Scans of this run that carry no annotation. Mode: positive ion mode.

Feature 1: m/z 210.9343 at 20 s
mz, height
50.9423, 3
69.0406, 3
71.9406, 15
84.9599, 8
85.9595, 3
106.9022, 3
112.9668, 100
130.9774, 74
155.9806, 7
164.9852, 5
182.1537, 4
210.9344, 8

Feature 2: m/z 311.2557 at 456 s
mz, height
69.0702, 10
106.8708, 6
215.9607, 7
307.8159, 7
311.2556, 100

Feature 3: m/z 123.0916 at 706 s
mz, height
82.0651, 3
123.0916, 100

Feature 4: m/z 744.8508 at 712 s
mz, height
64.9777, 45
74.9898, 4
90.9767, 6
147.9220, 4
200.9520, 100
226.9505, 4
240.7310, 4
319.2271, 5
336.9267, 21
340.1074, 5
404.9136, 6

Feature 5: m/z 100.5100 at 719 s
mz, height
55.0547, 2
57.9353, 19
58.9331, 2
58.9431, 6
59.0608, 5
59.9307, 100
72.9374, 33
75.9456, 7
89.0019, 34
90.9477, 24
93.9559, 9
98.0072, 20

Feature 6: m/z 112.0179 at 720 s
mz, height
70.9421, 100
88.0042, 5
88.9523, 71
89.0019, 73
97.0095, 2
98.0072, 38
106.9628, 23

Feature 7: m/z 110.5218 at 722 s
mz, height
72.9373, 4
77.9989, 17
87.0041, 100
88.0041, 17
90.9476, 5
96.0092, 5
97.0095, 6
108.9582, 2

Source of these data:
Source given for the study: environmental samples
MS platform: Q Exactive
Preparation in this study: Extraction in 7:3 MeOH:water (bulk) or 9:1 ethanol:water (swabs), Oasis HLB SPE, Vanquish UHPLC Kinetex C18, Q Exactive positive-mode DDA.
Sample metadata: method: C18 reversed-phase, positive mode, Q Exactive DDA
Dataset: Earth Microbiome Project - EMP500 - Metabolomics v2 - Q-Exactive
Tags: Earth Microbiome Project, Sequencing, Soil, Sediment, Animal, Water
